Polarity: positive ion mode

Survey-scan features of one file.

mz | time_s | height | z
582.591 | 915 | 2.8e1 | -
596.613 | 915 | 2.4e1 | -
470.472 | 915 | 1.5e1 | -
646.632 | 915 | 1.4e1 | -
124.963 | 916 | 1.8e1 | -
539.535 | 916 | 1.8e1 | -
451.792 | 916 | 1.3e1 | -
696.649 | 916 | 8.1e0 | -
142.989 | 916 | 4.1e1 | -
562.522 | 916 | 3.8e1 | -
138.980 | 916 | 3.3e1 | -
338.341 | 916 | 2.9e1 | -
614.571 | 916 | 1.7e1 | -
102.086 | 916 | 9.1e0 | -
580.578 | 917 | 3.5e1 | -
113.968 | 917 | 3.4e1 | -
241.889 | 917 | 3.0e1 | -
520.483 | 917 | 2.8e1 | -
508.280 | 917 | 2.3e1 | -
525.514 | 917 | 1.8e1 | -
128.953 | 917 | 1.2e1 | -
512.514 | 917 | 2.5e1 | -
506.462 | 917 | 2.2e1 | -
468.439 | 917 | 2.0e1 | -
178.988 | 917 | 1.2e1 | -
751.523 | 917 | 8.1e0 | -
145.959 | 918 | 4.7e1 | -
548.521 | 918 | 3.4e1 | -
618.594 | 918 | 3.1e1 | -
563.537 | 918 | 1.9e1 | -
528.541 | 918 | 1.7e1 | -
137.964 | 918 | 1.4e1 | -
154.987 | 918 | 1.3e1 | -
201.978 | 918 | 1.1e1 | -
147.938 | 918 | 9.3e0 | -
522.498 | 918 | 3.7e1 | -
592.582 | 918 | 3.3e1 | -
590.555 | 918 | 3.1e1 | -
596.601 | 918 | 3.1e1 | -
588.532 | 918 | 2.5e1 | -
702.682 | 918 | 1.7e1 | -
682.623 | 918 | 1.2e1 | -
102.090 | 918 | 9.1e0 | -
453.784 | 919 | 3.4e1 | -
117.959 | 919 | 2.8e1 | -
553.542 | 919 | 2.2e1 | -
496.500 | 919 | 2.8e1 | -
539.200 | 920 | 1.4e1 | -
246.882 | 920 | 1.0e1 | -
478.427 | 920 | 5.6e0 | -
578.559 | 920 | 3.1e1 | -
551.521 | 920 | 2.4e1 | -
676.674 | 920 | 1.8e1 | -
530.456 | 920 | 1.5e1 | -
533.469 | 920 | 1.4e1 | -
515.370 | 920 | 8.1e0 | -
183.959 | 921 | 1.2e1 | -
552.548 | 921 | 4.3e1 | -
594.586 | 921 | 4.0e1 | -
580.569 | 921 | 3.9e1 | -
284.909 | 921 | 3.8e1 | -
560.518 | 921 | 3.0e1 | -
650.647 | 921 | 2.2e1 | -
660.656 | 921 | 1.6e1 | -
456.458 | 921 | 1.3e1 | -
526.524 | 922 | 3.7e1 | -
621.597 | 922 | 2.0e1 | -
519.466 | 922 | 1.5e1 | -
110.953 | 922 | 1.3e1 | -
586.527 | 922 | 2.6e1 | -
113.515 | 922 | 1.6e1 | -
625.634 | 922 | 1.6e1 | -
109.519 | 922 | 8.5e0 | -
494.814 | 923 | 2.9e1 | -
662.653 | 923 | 2.6e1 | -
481.308 | 923 | 2.5e1 | -
114.017 | 923 | 2.4e1 | -
600.522 | 923 | 2.2e1 | -
506.472 | 923 | 2.1e1 | -
635.627 | 923 | 1.8e1 | -
581.573 | 923 | 1.7e1 | -
112.086 | 923 | 1.4e1 | -
102.506 | 923 | 1.4e1 | -
141.956 | 923 | 4.7e1 | -
508.490 | 923 | 3.6e1 | -
620.610 | 923 | 3.1e1 | -
648.633 | 923 | 2.8e1 | -
588.536 | 923 | 2.8e1 | -
241.884 | 923 | 2.7e1 | -
609.616 | 923 | 2.4e1 | -
103.958 | 923 | 1.9e1 | -
542.557 | 923 | 1.8e1 | -
643.576 | 923 | 1.5e1 | -
716.686 | 923 | 1.3e1 | -
341.266 | 923 | 7.1e0 | -
609.591 | 924 | 2.1e1 | -
651.652 | 924 | 2.0e1 | -
521.485 | 924 | 1.4e1 | -
149.026 | 924 | 1.1e1 | -
613.522 | 924 | 8.9e0 | -
